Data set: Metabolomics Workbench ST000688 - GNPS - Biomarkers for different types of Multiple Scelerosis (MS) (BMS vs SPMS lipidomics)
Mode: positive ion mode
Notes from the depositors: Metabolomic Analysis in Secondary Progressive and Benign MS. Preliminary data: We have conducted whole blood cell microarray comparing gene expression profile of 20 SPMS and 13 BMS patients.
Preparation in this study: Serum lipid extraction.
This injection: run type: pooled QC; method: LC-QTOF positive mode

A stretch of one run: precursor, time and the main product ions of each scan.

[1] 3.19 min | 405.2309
405.231 100; 387.375 2; 387.342 4; 364.255 8; 364.082 3; 359.244 4; 345.299 5; 345.234 3; 345.216 19; 341.237 31; 335.300 3; 327.288 8; 323.226 60; 293.245 9; 209.153 4; 191.145 6; 165.167 2; 135.116 3; 123.116 3; 109.100 4; 95.084 6; 81.070 5

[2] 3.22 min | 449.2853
449.288 29; 431.396 5; 431.351 2; 417.344 4; 417.155 3; 389.264 26; 367.282 100; 315.231 6; 243.015 5; 147.021 2; 104.991 11

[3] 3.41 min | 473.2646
473.264 100; 456.378 6; 455.356 3; 415.278 2; 413.321 5; 413.265 30; 385.016 1; 327.155 3; 301.139 1; 195.095 1; 88.112 15; 88.079 4; 59.063 26; 57.072 2

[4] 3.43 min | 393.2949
393.298 100; 375.321 4; 333.277 10; 290.949 3; 281.173 3; 281.160 1; 262.151 2; 179.142 1; 169.036 7; 168.036 6; 167.032 9; 151.027 30; 150.026 56; 149.022 47; 122.029 3; 119.082 2; 95.088 2; 83.085 2; 81.071 1; 71.086 2; 57.086 1; 57.072 2

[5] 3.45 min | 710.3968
659.287 100; 637.348 75; 581.279 40; 531.285 29; 184.070 18; 74.097 71

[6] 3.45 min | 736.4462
736.446 100; 663.385 3; 637.341 60; 581.280 9; 353.185 2; 220.183 1; 219.172 2; 100.112 23; 55.054 2

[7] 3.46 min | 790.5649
790.559 100; 772.550 12; 772.524 1; 581.269 1; 184.072 14; 177.088 2; 86.099 1

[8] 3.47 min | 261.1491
201.091 4; 201.066 9; 178.955 4; 160.047 8; 160.035 12; 159.032 39; 141.039 11; 141.006 35; 140.000 29; 99.980 24; 98.976 100; 56.967 9

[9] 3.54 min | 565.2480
565.249 100; 548.328 4; 547.489 14; 547.439 13; 509.207 2; 509.186 36; 478.194 2; 453.127 16; 413.274 3; 397.066 6; 279.115 15; 239.181 5; 239.049 1; 223.053 19; 215.144 6; 205.041 1; 197.131 2; 197.002 1; 193.041 6; 59.062 7; 57.071 1

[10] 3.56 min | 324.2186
294.283 31; 279.157 86; 264.268 23; 205.084 14; 179.183 6; 149.021 100; 146.063 54; 112.074 17

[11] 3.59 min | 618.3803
618.377 100; 616.486 3; 601.444 1; 558.211 1; 531.299 1; 531.272 10; 498.835 1; 441.321 2; 413.261 1; 320.262 1; 294.104 1; 243.106 1; 119.085 3; 88.112 34; 88.078 3

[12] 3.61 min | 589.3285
589.328 100; 571.399 5; 530.320 1; 529.236 1; 485.318 1; 426.329 2; 343.165 1; 282.245 1; 59.062 20

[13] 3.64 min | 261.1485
243.131 5; 242.972 5; 219.018 2; 201.061 14; 200.059 12; 178.049 17; 177.041 7; 160.034 31; 159.998 13; 159.032 60; 158.993 21; 155.075 14; 141.047 8; 141.005 52; 140.959 12; 140.001 48; 99.979 35; 98.975 100; 96.958 3; 54.985 7

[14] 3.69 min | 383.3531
383.351 51; 365.330 6; 351.320 4; 341.230 12; 339.000 4; 323.228 4; 322.927 6; 301.139 100; 239.241 5; 151.149 4; 149.130 4; 127.111 13; 109.101 48; 104.992 5; 95.093 4; 81.076 6; 81.068 4; 71.093 4; 67.056 6; 57.070 4

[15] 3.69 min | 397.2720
397.271 100; 379.333 6; 365.308 5; 341.235 3; 337.238 7; 323.224 9; 285.167 4; 263.132 5; 173.040 6; 155.042 4; 149.023 24; 121.032 3; 119.084 10; 100.114 6; 83.086 2; 79.057 1; 71.054 1

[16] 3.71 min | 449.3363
431.393 26; 417.332 9; 393.082 8; 389.334 33; 59.062 100

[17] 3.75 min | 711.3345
711.334 100; 651.354 17; 413.265 3; 59.063 13

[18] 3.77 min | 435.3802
435.380 100; 417.383 2; 417.370 4; 374.941 2; 323.100 3; 228.997 3; 184.072 2; 133.062 1

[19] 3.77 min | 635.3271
635.326 100; 603.465 1; 594.173 1; 579.262 23; 523.200 23; 519.113 1; 467.136 10; 411.073 2; 373.229 1; 361.098 4; 335.177 1; 297.129 2; 279.111 3; 271.207 1; 241.196 2; 223.052 1; 219.174 7; 215.144 1; 163.110 4; 159.075 1

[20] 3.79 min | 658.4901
658.490 100; 656.374 1; 656.182 1; 598.424 6; 598.248 1; 559.310 2; 459.280 1; 459.258 4; 221.115 1; 177.089 33; 133.086 1; 133.063 3

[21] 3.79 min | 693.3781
693.379 100; 684.854 4; 676.327 2; 633.365 2; 633.341 5; 633.303 2; 415.276 14; 414.268 11; 413.257 4; 303.153 2; 302.146 3; 301.141 4; 184.069 3; 59.062 6

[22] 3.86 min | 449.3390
431.397 2; 431.293 3; 417.334 5; 407.265 5; 389.331 4; 155.071 3; 59.087 3; 59.062 100

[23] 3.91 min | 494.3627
494.359 100; 477.309 3; 476.339 10; 476.232 8; 448.344 1; 435.169 2; 420.323 4; 365.180 3; 340.357 15; 322.345 29; 283.265 1; 277.213 1; 239.146 1; 155.015 4; 142.027 1; 102.127 1; 88.113 1

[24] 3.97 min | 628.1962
628.193 53; 611.320 5; 611.166 3; 593.155 11; 546.337 5; 445.120 22; 429.087 13; 415.251 4; 389.107 3; 371.099 100; 359.029 8; 355.069 66; 341.018 10; 299.059 3; 297.082 5; 285.006 5; 281.051 18; 266.999 15; 241.073 6; 225.044 4; 223.063 25; 207.029 3

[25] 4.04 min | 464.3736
464.377 100; 446.289 10; 171.139 7; 88.109 7; 74.098 83

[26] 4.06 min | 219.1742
219.174 100; 203.142 32; 187.110 4; 177.042 6; 177.008 4; 170.106 5; 161.131 7; 159.031 31; 158.995 10; 147.113 3; 145.106 3; 142.072 3; 133.101 7; 121.100 4; 119.083 12; 116.984 9; 115.063 4; 98.975 89; 79.053 4; 67.055 3; 56.966 3; 54.987 5

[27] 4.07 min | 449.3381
59.062 100

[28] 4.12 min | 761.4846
761.485 94; 744.460 10; 688.393 4; 219.174 100; 203.142 2; 179.106 5

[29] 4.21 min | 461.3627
461.361 100; 443.401 3; 419.355 9; 401.345 6; 400.929 1; 335.325 3; 314.273 3; 299.185 1; 293.212 3; 280.937 4; 269.137 4; 197.077 3; 153.053 3

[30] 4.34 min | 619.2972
619.294 100; 617.295 1; 601.454 2; 589.283 12; 589.150 1; 563.228 2; 559.332 1; 533.217 2; 531.414 1; 525.891 1; 517.404 1; 507.172 1; 473.280 2; 361.155 1; 345.194 1; 339.250 2; 321.241 1; 117.009 2

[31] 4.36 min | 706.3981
706.398 100; 697.474 6; 689.478 4; 689.441 10; 676.224 4; 671.546 8; 636.178 8; 628.799 4; 621.417 7; 611.414 4; 525.908 5; 415.304 17; 415.210 3; 414.303 18; 339.283 3; 325.200 3; 185.071 3; 184.073 33; 124.997 3; 88.122 2; 88.112 7; 88.079 7

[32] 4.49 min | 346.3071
346.309 100; 330.008 2; 329.205 1; 329.083 7; 329.006 28; 328.259 2; 312.938 1; 311.226 7; 304.922 2; 302.980 3; 287.171 2; 286.169 7; 286.057 2; 263.987 7; 252.998 13; 250.997 2; 244.934 3; 220.974 7; 176.988 7; 174.991 8; 98.984 16; 88.111 3

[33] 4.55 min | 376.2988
376.304 100; 359.319 4; 356.241 30; 347.241 6; 341.303 11; 292.984 3; 274.973 15; 256.963 72; 214.953 9; 162.946 3

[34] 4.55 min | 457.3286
457.330 100; 429.333 6; 415.297 11; 397.294 17; 285.164 7; 173.040 8; 155.029 4; 95.089 1

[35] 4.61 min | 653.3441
653.336 100; 643.299 17; 537.114 1; 447.171 11; 391.106 4; 383.196 1; 353.186 1; 323.181 1; 301.148 3; 297.124 3; 211.050 1; 195.125 1; 187.080 3; 185.075 1; 184.074 1; 119.084 1; 83.051 1

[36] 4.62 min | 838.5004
838.493 100; 820.606 1; 820.553 2; 779.483 5; 750.470 1; 695.507 1; 655.508 1; 655.485 2; 625.241 1; 620.325 2; 602.313 2; 402.160 2; 219.173 1; 184.072 8

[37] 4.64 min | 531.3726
531.372 100; 513.432 1; 499.418 3; 417.158 3; 307.118 1; 121.038 1; 119.085 6; 59.074 3; 59.063 16

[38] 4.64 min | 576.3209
576.322 19; 559.472 28; 559.354 3; 541.464 6; 535.148 4; 520.108 82; 505.437 4; 497.090 7; 481.051 6; 479.080 100; 463.051 29; 423.020 5; 343.026 5; 333.073 4; 315.058 4; 299.026 10; 279.233 6; 187.145 2; 88.113 7

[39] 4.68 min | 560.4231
560.424 100; 526.894 1; 473.313 5; 417.258 2; 413.287 7; 397.294 3; 383.311 1; 361.190 1; 320.266 4; 249.068 1; 185.076 1; 165.091 6; 109.100 1; 88.113 33; 88.077 1; 69.073 1

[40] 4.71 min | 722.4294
722.426 70; 621.311 100; 565.249 7; 509.186 10; 453.124 2; 433.154 2; 335.177 2; 102.128 19

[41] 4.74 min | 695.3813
693.156 4; 636.437 30; 623.320 16; 622.315 26; 621.309 100; 580.539 17; 566.244 3; 565.248 17; 512.444 21; 511.193 5; 510.184 4; 509.184 26; 453.122 8; 335.175 6; 279.112 6; 271.205 5; 223.051 5; 75.101 13; 74.098 87

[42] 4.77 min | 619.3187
565.252 70; 509.187 58; 453.127 69; 433.154 20; 397.058 19; 337.155 12; 335.175 33; 321.033 6; 297.129 9; 279.121 52; 271.209 57; 265.095 19; 223.050 100; 215.143 50; 211.049 14; 175.015 4; 159.080 8

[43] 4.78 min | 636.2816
624.328 7; 621.312 79; 619.296 100; 565.243 22; 533.330 10; 526.478 6; 512.197 12; 509.182 14; 337.155 20; 323.035 5; 282.129 4; 279.114 10; 273.213 4; 265.099 6; 239.046 5; 224.049 4; 223.053 5; 184.073 5; 149.128 2; 145.067 2

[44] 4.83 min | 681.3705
681.371 6; 621.311 100; 565.248 28; 509.186 34; 453.123 8; 335.177 7; 279.114 5; 271.205 4; 223.051 3

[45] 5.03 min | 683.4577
683.465 100; 643.298 34; 643.268 3; 641.277 7; 624.436 11; 623.449 19; 623.429 3; 623.318 91; 622.314 29; 621.311 12; 579.378 4; 567.251 16; 566.244 5; 537.239 4; 511.187 23; 510.194 23; 500.442 24; 59.063 4

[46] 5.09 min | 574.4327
574.429 100; 557.473 4; 556.454 2; 556.416 3; 539.423 1; 526.409 1; 500.382 1; 496.848 2; 427.303 2; 420.423 1; 411.310 1; 402.405 5; 285.171 2; 279.159 6; 242.246 4; 205.084 2; 165.094 1; 149.021 1; 146.056 2; 137.007 1; 121.013 1; 88.116 1

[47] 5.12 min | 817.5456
817.548 100; 800.525 11; 759.568 3; 758.433 4; 757.536 4; 744.459 21; 698.527 4; 697.524 12; 688.395 86; 670.398 4; 638.452 5; 632.334 46; 614.304 4; 576.273 26; 526.292 7; 493.482 4; 475.470 5; 470.232 9; 264.267 5; 219.173 21; 184.072 13; 163.111 14

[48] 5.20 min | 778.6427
778.643 100; 775.986 1; 773.466 1; 719.473 5; 698.536 1; 697.520 5; 640.458 2; 639.444 2; 638.452 4; 591.426 2; 184.073 25; 104.108 6

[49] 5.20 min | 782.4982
764.572 7; 764.510 3; 723.497 13; 723.451 5; 700.533 9; 697.526 100; 638.450 33; 599.494 9; 599.464 7; 544.345 2; 514.459 21; 184.073 54; 146.981 3

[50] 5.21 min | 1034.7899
1034.793 42; 1031.772 3; 698.528 20; 697.523 100; 639.452 3; 638.453 20; 514.458 4

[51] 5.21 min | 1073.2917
1073.295 93; 1043.285 7; 774.506 10; 698.529 54; 697.523 100; 638.453 24; 514.451 6

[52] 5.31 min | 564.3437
564.343 100; 562.543 2; 546.521 2; 346.175 54; 303.170 5; 260.164 31; 219.173 81; 217.158 5; 203.141 4

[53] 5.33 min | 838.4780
838.478 100; 820.580 1; 808.964 2; 786.511 2; 780.549 1; 779.546 1; 779.471 6; 778.478 2; 724.551 3; 723.537 7; 655.482 1; 184.073 6

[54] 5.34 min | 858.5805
858.581 100; 841.457 1; 828.499 4; 800.578 6; 799.528 9; 799.419 1; 798.463 4; 787.556 10; 776.527 4; 739.379 1; 723.542 7; 700.487 2; 675.532 1; 664.462 2; 652.420 3; 444.225 3; 283.017 2; 185.077 3; 184.074 14; 104.110 2; 59.068 1

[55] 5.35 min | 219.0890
203.142 27; 177.041 7; 177.008 6; 161.130 5; 159.116 4; 159.032 18; 158.995 7; 155.083 4; 147.114 2; 145.099 4; 142.079 5; 133.103 3; 131.089 3; 129.068 3; 128.065 3; 121.100 4; 119.084 6; 116.987 6; 105.069 4; 98.976 100; 56.967 3; 54.987 3

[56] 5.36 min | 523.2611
523.262 100; 253.122 7; 215.085 9; 159.079 47; 159.019 11; 144.054 4; 131.086 5; 131.047 3; 129.077 2; 121.063 3; 117.068 1; 115.058 2; 107.049 8

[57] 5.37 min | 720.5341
720.535 100; 718.719 2; 691.497 4; 690.997 8; 681.434 1; 680.434 5; 655.423 1; 654.421 2; 650.424 1; 621.348 12; 524.505 1; 519.492 2; 518.494 8; 501.483 1; 500.484 10; 494.496 1; 462.292 2; 461.791 3; 346.015 1; 280.262 2; 262.255 2; 184.072 4

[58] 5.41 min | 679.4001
679.398 63; 677.337 3; 621.351 4; 186.076 3; 185.076 21; 184.073 100; 125.000 2; 59.061 9

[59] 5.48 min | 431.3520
416.360 12; 413.370 15; 413.342 8; 403.351 14; 207.129 10; 206.126 15; 205.122 13; 192.110 11; 191.105 12; 179.101 8; 178.093 10; 177.090 12; 175.111 8; 167.096 35; 167.070 39; 166.094 92; 165.118 8; 165.090 100; 164.115 18; 163.110 21; 151.074 11; 149.096 11

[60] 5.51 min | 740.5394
738.236 2; 738.154 4; 723.531 5; 712.543 3; 711.539 16; 681.504 16; 681.447 100; 680.500 3; 680.439 9; 653.437 3; 652.472 3; 625.528 2; 599.498 3; 557.513 45; 557.457 8; 556.505 6; 184.072 26; 162.954 6; 88.112 3
